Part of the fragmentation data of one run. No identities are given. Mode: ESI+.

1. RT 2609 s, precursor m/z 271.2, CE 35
271.3 999
229.3 937
252.3 559
254.3 516
253.2 462
189.3 295
211.3 294
213.1 257
224.8 239
225.8 213
230.5 163
187.3 142
173.3 124
243.6 120
195.1 102
249.0 90
214.3 88
201.1 87

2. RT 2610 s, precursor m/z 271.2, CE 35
253.2 999
229.9 867
211.0 826
271.0 608
214.3 514
161.4 366
254.2 312
225.0 270
189.2 250
231.3 231
117.2 206
147.1 193
109.1 181
102.2 155
185.1 155
172.4 142
98.1 135
124.2 128

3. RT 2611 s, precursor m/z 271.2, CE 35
271.2 999
252.4 322
230.2 307
210.9 221
215.2 200
144.3 142
212.4 109
116.3 108
221.1 106
204.1 76
79.4 74
251.2 73
157.1 71
124.3 70
148.0 69
236.2 53
254.2 52
126.1 49

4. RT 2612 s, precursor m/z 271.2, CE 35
271.3 999
252.5 673
231.3 529
253.2 497
254.1 458
235.1 358
186.5 350
211.2 307
258.4 206
198.4 197
163.2 169
88.0 162
226.5 154
230.2 147
237.7 133
171.3 117
182.3 111
229.1 108

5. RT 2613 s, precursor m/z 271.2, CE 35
271.3 999
252.3 789
259.8 335
230.2 279
147.1 262
253.1 198
229.5 140
251.1 135
211.0 125
171.2 119
192.3 119
167.1 99
109.0 96
254.2 95
98.8 80
213.2 75
217.3 74
102.3 63

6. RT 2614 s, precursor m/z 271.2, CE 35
271.3 999
251.6 185
242.1 141
164.0 135
252.3 133
158.3 119
230.1 106
235.4 100
226.3 96
175.0 83
215.3 73
211.2 60
171.0 60
116.5 58
135.0 57
213.2 57
233.1 51
155.3 49

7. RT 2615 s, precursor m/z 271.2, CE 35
271.3 999
230.2 523
236.2 224
161.1 197
231.2 134
253.1 129
194.0 120
203.8 118
254.4 114
212.3 108
189.3 105
248.2 99
255.0 89
157.1 85
137.2 82
133.2 73
200.1 72
136.3 71

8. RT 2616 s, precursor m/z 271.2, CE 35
271.3 999
253.2 361
254.2 296
207.0 222
195.9 168
88.3 157
180.5 138
187.1 137
123.9 135
252.2 119
147.2 113
250.7 112
158.3 98
136.1 92
202.2 91
230.1 83
165.3 74
143.2 74

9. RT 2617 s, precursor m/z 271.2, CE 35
253.0 999
158.2 939
271.2 917
263.1 868
202.0 851
255.2 469
230.3 373
203.0 315
147.1 278
254.2 258
95.1 258
159.6 250
227.9 233
207.1 206
130.2 196
163.2 165
141.1 158
177.2 145

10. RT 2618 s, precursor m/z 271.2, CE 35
271.3 999
211.2 739
137.4 316
231.1 314
147.3 257
253.1 240
225.1 212
239.0 181
148.4 163
229.9 143
189.4 143
117.3 120
254.2 95
174.3 95
116.2 88
144.1 87
199.0 79
173.2 70

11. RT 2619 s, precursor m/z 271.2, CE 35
271.3 999
253.3 632
230.2 568
255.2 318
131.1 259
252.0 253
127.1 205
189.3 185
190.2 175
108.0 154
214.7 140
135.0 125
149.9 101
235.2 100
226.4 100
150.8 89
148.1 80
145.0 80

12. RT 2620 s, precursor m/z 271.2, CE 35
271.2 999
226.6 660
229.1 394
230.8 360
147.1 348
126.9 227
226.0 215
130.9 184
155.9 179
135.0 166
84.7 157
162.2 147
227.9 139
157.1 136
253.5 136
96.9 126
240.4 125
243.4 114

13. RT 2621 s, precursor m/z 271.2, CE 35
253.1 999
133.0 298
270.8 298
226.2 253
271.4 240
259.6 211
162.2 192
228.4 154
150.3 138
121.3 129
214.0 116
245.0 116
161.3 97
119.1 95
224.2 92
229.4 85
136.4 74
95.0 73

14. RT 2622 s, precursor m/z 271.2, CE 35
252.2 999
230.2 879
271.1 562
253.1 551
147.0 382
158.2 372
225.0 330
107.2 247
229.0 228
187.1 179
254.3 169
135.0 132
148.2 131
255.0 131
174.9 120
248.0 112
227.3 111
244.2 110

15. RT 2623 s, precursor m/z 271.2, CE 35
271.3 999
230.0 567
231.2 388
201.2 185
169.0 136
175.4 124
225.1 111
253.2 109
229.0 100
254.6 99
182.0 83
215.1 79
164.0 71
147.0 68
157.9 65
255.6 65
251.1 64
243.1 64

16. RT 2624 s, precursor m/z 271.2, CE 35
254.3 999
253.1 707
199.4 506
147.2 479
271.5 403
216.0 400
224.8 254
197.1 250
231.0 246
172.4 161
247.9 152
228.9 145
230.2 144
213.4 131
255.2 110
189.9 102
148.3 102
252.1 77

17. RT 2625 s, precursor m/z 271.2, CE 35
271.3 999
253.2 498
250.5 438
156.3 328
126.8 228
179.2 180
187.1 169
230.3 164
242.1 155
157.1 154
261.1 150
134.9 135
252.1 130
224.3 123
203.5 113
121.1 111
149.0 100
87.9 99

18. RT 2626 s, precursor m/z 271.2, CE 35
175.3 999
230.3 922
271.5 843
253.2 786
148.1 734
126.9 630
235.3 567
147.1 547
229.1 458
231.0 403
108.8 375
212.1 299
165.2 261
121.1 260
159.4 255
158.4 233
234.1 218
233.3 215

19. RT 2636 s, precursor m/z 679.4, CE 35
617.2 999
385.2 458
355.2 431
516.3 430
595.4 356
516.9 317
649.3 314
499.4 290
376.2 252
337.3 223
659.8 223
643.6 199
453.0 165
459.2 151
661.6 146
618.8 145
566.6 145
534.6 144

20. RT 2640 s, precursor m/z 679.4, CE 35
617.4 999
661.3 891
595.3 574
517.1 572
355.3 501
649.2 380
550.5 347
677.5 318
499.2 281
602.4 277
245.6 229
633.6 222
618.4 199
621.7 199
662.4 183
340.2 177
519.0 167
541.8 161

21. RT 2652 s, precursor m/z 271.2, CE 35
271.4 999
253.1 674
229.7 394
189.2 341
214.1 309
254.2 284
130.1 276
250.6 261
252.2 237
243.5 230
227.2 219
97.0 202
225.1 194
224.5 175
242.0 167
139.3 141
233.4 132
172.8 129

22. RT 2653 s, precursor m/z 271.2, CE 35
271.2 999
230.3 544
261.3 429
253.1 393
229.4 321
188.5 194
210.0 162
158.1 155
227.4 152
191.3 150
243.3 139
203.3 127
166.5 99
251.8 99
123.1 96
250.3 80
148.9 77
85.0 74

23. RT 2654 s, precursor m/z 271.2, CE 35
271.3 999
147.2 204
253.2 200
230.1 160
172.4 133
254.3 130
127.0 123
212.2 115
224.9 106
177.1 82
124.2 80
141.0 79
222.3 73
197.4 71
251.2 62
192.8 60
162.8 44
157.1 43

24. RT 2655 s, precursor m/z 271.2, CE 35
271.2 999
230.1 301
214.4 176
147.1 141
197.0 128
255.4 106
216.2 98
133.5 93
228.7 90
229.5 68
183.3 67
210.7 67
185.0 58
146.3 49
159.1 44
224.7 41
200.9 40
126.9 35

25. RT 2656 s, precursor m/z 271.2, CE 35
271.3 999
253.0 902
254.3 379
255.2 280
250.6 224
247.8 176
210.0 127
141.2 118
135.2 96
118.9 94
153.2 91
215.2 91
183.0 80
211.2 70
98.9 69
159.2 60
204.3 58
227.4 51

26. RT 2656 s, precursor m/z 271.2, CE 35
271.3 999
230.0 429
254.3 382
219.5 323
220.6 319
253.0 296
239.2 265
147.1 258
191.1 238
123.1 231
186.1 194
148.0 188
124.3 180
231.2 163
252.1 157
212.2 150
229.3 131
232.4 118

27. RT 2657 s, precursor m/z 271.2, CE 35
271.3 999
252.8 693
224.7 248
169.2 201
253.9 198
230.2 188
211.0 171
195.5 159
88.1 150
213.0 146
149.1 134
231.4 130
205.0 108
164.0 102
250.4 101
198.2 91
216.1 88
121.1 79

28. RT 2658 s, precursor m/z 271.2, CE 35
271.3 999
253.1 859
231.1 452
152.2 419
229.4 407
163.0 386
201.3 365
230.1 299
255.4 292
254.2 264
214.2 249
147.4 231
211.4 207
215.2 146
242.2 136
225.6 106
113.0 97
127.2 96

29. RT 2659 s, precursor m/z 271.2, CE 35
271.4 999
254.0 401
229.9 400
253.1 162
215.6 145
255.3 120
155.2 104
197.1 91
179.1 87
173.3 81
211.5 80
252.3 61
225.2 59
249.1 58
110.1 56
123.2 54
242.3 43
187.1 40

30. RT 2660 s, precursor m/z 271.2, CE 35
271.4 999
253.1 430
211.1 333
140.5 279
233.9 264
255.0 249
225.0 222
254.1 196
226.6 175
234.7 171
256.3 163
202.0 139
227.3 131
215.3 89
188.8 78
177.1 71
241.9 68
163.0 66

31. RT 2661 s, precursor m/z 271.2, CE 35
271.1 999
225.2 397
253.0 339
249.1 292
226.3 238
97.3 215
130.1 205
230.2 200
259.7 188
255.0 168
211.0 158
124.2 148
228.2 144
227.0 128
146.8 118
99.1 113
220.2 106
190.1 102

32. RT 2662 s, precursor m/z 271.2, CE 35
271.3 999
252.9 983
229.3 580
230.9 389
250.7 386
129.3 271
224.5 194
135.2 123
116.0 118
215.9 117
109.2 107
213.4 103
203.1 88
172.9 84
181.9 72
189.8 60
207.1 56
214.9 56

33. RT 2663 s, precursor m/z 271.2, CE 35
271.4 999
254.5 307
253.1 248
248.9 203
228.8 199
215.2 162
170.9 147
212.6 145
211.3 117
161.0 112
109.2 109
262.7 105
183.2 95
231.1 92
230.0 85
189.0 80
213.4 64
216.9 29

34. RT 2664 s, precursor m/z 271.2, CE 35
271.2 999
253.2 264
254.4 129
225.8 111
229.8 103
261.1 101
144.1 99
193.5 96
156.1 91
201.2 87
255.5 84
215.5 82
250.1 74
228.2 73
148.4 69
213.6 65
225.1 56
105.1 48

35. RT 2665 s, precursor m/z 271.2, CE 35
271.1 999
185.5 799
254.3 661
212.1 488
253.2 414
225.1 326
123.8 302
197.3 289
230.2 283
153.2 270
87.9 227
148.1 198
126.9 188
214.2 178
243.3 176
210.0 171
155.8 170
157.1 161

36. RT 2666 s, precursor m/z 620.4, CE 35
423.1 999
387.3 56
357.4 39
369.3 38
405.3 33

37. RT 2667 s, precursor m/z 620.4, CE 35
423.1 999
387.2 53
405.3 47
369.2 38
357.3 37
603.2 36

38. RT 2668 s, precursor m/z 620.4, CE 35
423.1 999
387.3 60
357.3 41
405.3 39
369.2 39
603.2 38

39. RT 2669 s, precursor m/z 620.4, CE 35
423.1 999
387.2 53
603.2 50
405.2 44
357.3 39
369.4 34

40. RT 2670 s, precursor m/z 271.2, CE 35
271.4 999
248.3 994
250.3 830
252.6 809
230.3 799
189.2 514
229.2 481
107.2 421
194.2 412
158.9 300
211.0 289
137.2 275
157.3 259
85.3 241
196.0 241
149.0 213
171.6 197
161.3 196

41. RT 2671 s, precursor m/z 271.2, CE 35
271.2 999
228.0 220
240.7 213
253.0 184
124.2 182
149.2 150
168.9 136
252.2 109
254.0 106
148.0 91
250.2 89
147.1 66
130.0 65
215.4 64
235.3 64
116.0 63
225.5 62
198.8 60

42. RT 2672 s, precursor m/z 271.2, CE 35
253.1 999
271.1 820
254.2 301
230.2 244
147.4 203
243.9 191
212.0 132
200.3 129
135.1 128
124.0 106
166.2 101
177.0 98
179.2 85
211.4 78
188.7 71
83.0 70
238.9 68
160.1 67

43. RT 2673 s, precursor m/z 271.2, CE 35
271.3 999
219.3 608
250.3 224
254.0 188
229.0 184
231.4 180
210.3 151
189.3 137
147.1 115
229.8 112
127.5 108
182.9 103
132.0 103
214.1 91
135.1 90
158.5 90
215.5 87
225.1 76

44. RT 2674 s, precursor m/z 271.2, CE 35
271.2 999
229.3 340
253.1 337
225.0 199
251.4 174
230.9 159
201.2 150
250.1 133
215.2 130
191.2 108
148.4 94
176.0 89
119.1 83
197.0 83
158.3 76
259.0 75
252.2 68
207.3 64

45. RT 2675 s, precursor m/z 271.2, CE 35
271.4 999
252.9 652
229.6 398
148.2 231
187.2 197
255.2 163
226.9 145
243.9 141
234.2 135
209.1 134
136.0 120
175.2 116
139.1 110
234.9 105
157.2 97
85.0 95
217.0 83
149.1 75

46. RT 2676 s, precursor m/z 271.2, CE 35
271.0 999
230.2 417
244.3 374
229.3 307
253.1 227
147.2 188
227.3 185
135.1 182
208.9 156
254.2 154
191.3 136
211.1 129
248.8 104
161.3 95
215.3 87
160.2 70
149.0 62
88.9 48

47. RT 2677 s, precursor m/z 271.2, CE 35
271.2 999
116.1 488
114.5 465
253.3 457
108.1 389
255.5 365
230.6 345
143.2 321
229.7 300
134.7 295
130.1 293
158.2 291
185.2 288
177.0 250
189.1 222
244.4 212
159.0 193
161.0 174

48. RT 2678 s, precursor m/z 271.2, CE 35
271.3 999
230.1 881
227.1 646
250.3 504
228.9 500
211.1 418
124.2 407
189.3 249
148.2 239
150.1 204
157.2 191
247.7 177
85.0 164
88.2 155
207.4 153
212.9 142
130.9 130
208.1 120

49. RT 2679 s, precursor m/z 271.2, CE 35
271.2 999
254.1 280
252.0 223
230.0 211
251.0 210
213.0 202
147.9 192
225.1 182
226.5 179
253.0 152
212.1 140
189.2 102
258.9 101
187.2 89
211.0 82
214.8 75
228.1 69
88.1 63

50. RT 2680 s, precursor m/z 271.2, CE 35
230.2 999
253.1 892
262.9 820
271.3 801
159.8 725
235.1 688
250.4 516
162.0 377
199.2 332
244.4 310
188.0 308
211.1 264
254.6 264
126.9 263
208.0 210
255.2 193
159.2 163
226.7 155

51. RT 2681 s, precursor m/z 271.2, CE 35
271.1 999
228.8 99
85.4 78
213.2 66
231.0 59
226.0 50
108.9 41
253.0 32
215.0 26
136.4 23
254.2 23

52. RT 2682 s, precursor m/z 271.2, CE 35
271.2 999
230.0 499
211.4 325
133.9 280
250.3 264
213.2 251
255.1 238
230.8 140
182.4 139
163.2 121
147.3 116
254.2 114
102.0 111
226.0 100
127.1 97
227.1 84
253.3 82
252.5 71

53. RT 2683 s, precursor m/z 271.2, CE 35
252.3 999
231.2 650
253.1 633
271.2 560
229.4 424
201.2 413
100.1 380
212.7 317
95.1 311
111.1 294
168.0 294
224.8 280
158.2 279
187.1 260
254.1 196
134.9 158
230.4 136
180.1 120

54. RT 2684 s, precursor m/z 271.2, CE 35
271.2 999
148.1 206
147.4 197
254.3 127
255.0 122
224.7 109
229.3 109
135.0 108
226.1 100
259.1 93
252.8 90
164.1 74
230.4 70
171.3 69
190.9 66
93.0 59
150.9 58
226.7 26

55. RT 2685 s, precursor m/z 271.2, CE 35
271.2 999
236.3 365
252.1 357
253.3 309
231.0 246
250.1 229
185.3 210
118.0 150
183.1 149
254.4 140
125.4 138
229.9 132
228.3 112
147.9 110
139.7 108
123.1 105
215.2 96
136.3 82

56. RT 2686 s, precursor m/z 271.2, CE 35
88.1 999
253.4 947
271.0 649
212.2 647
263.2 599
230.3 583
147.2 535
242.2 459
240.3 448
229.6 393
234.3 279
250.1 242
228.4 218
93.2 210
193.3 202
194.0 200
225.0 194
179.3 180

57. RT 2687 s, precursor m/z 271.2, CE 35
271.4 999
230.0 471
211.2 314
253.2 235
146.9 189
127.1 178
225.3 175
254.3 173
215.6 150
116.1 148
242.3 136
124.1 116
162.3 102
200.0 88
150.2 86
121.3 84
149.2 83
230.9 71

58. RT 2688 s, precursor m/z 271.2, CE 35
271.2 999
130.1 272
135.0 272
252.6 257
251.6 250
229.9 237
253.3 201
229.3 194
254.8 173
156.1 145
224.8 121
148.1 107
160.0 103
197.0 88
225.5 84
235.1 82
234.4 71
216.6 59

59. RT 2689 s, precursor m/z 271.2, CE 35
271.2 999
253.1 867
254.3 320
231.2 255
252.1 222
149.1 219
229.9 177
223.2 174
175.2 152
178.9 144
211.3 138
226.2 138
157.1 136
187.3 121
108.9 97
224.0 80
216.4 73
214.0 72

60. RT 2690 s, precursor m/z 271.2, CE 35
271.2 999
159.3 688
201.2 440
225.2 399
253.0 359
211.2 342
196.8 323
172.2 287
144.9 265
123.9 264
149.6 250
213.2 248
135.2 220
99.1 210
127.3 208
122.1 195
228.9 178
147.9 169

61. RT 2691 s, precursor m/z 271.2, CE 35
271.2 999
214.3 247
254.4 228
253.3 214
135.8 160
243.5 158
146.9 156
93.3 122
251.8 119
193.1 116
228.4 101
244.2 92
229.3 89
186.9 68
166.5 46
216.0 41
84.9 40
252.5 38

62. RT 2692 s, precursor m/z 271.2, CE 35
253.1 999
230.0 846
271.2 806
201.1 407
251.8 374
258.7 305
255.2 296
250.9 288
225.2 265
127.0 261
211.1 234
226.0 222
179.1 197
187.1 193
178.1 182
231.1 182
96.0 106
175.1 106

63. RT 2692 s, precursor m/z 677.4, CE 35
515.3 999
516.3 277
365.2 90
421.1 36

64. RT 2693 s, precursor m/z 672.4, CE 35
331.1 999
492.9 785
475.3 701
654.7 422
637.2 385
313.4 337
492.1 186
636.6 85
654.1 74
653.2 30

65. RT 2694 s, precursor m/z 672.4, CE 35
331.1 999
492.9 731
475.2 568
637.2 459
654.8 381
313.4 351
492.2 164
653.8 57

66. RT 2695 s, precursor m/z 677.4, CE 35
515.3 999
516.3 232
365.1 69
347.2 34

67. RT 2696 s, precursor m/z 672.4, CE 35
331.1 999
492.8 806
475.2 630
637.2 501
654.6 465
313.3 336
491.8 97
653.2 33

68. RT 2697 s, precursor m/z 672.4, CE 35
331.0 999
475.3 682
492.9 610
654.8 411
637.2 391
313.3 370
492.2 245
636.5 41
654.1 38

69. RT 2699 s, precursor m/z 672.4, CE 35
331.0 999
492.8 808
475.3 588
637.2 574
654.8 376
313.3 273
654.2 89
653.2 43
491.4 34
492.0 33

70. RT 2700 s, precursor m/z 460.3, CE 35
415.1 999
416.1 180
295.0 58
397.2 48
281.0 31

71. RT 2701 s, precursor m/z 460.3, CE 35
415.0 999
416.0 180
295.1 64
397.3 35
281.1 32

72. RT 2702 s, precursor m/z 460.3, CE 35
415.1 999
416.2 200
295.2 83
397.2 72

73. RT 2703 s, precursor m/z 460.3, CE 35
415.1 999
416.0 194
295.0 75
397.3 38
281.0 30

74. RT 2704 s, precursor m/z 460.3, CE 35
415.0 999
416.1 177
295.0 71
397.3 45

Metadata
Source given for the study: Arabidopsis thaliana
Acquired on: LTQ-FT (Thermo Fisher Scientific)
Run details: organism: Arabidopsis thaliana; tissue: culture cell; ecotype: T87
Study: Arabidopsis thaliana T87 culture cell metabolite analysis
Repository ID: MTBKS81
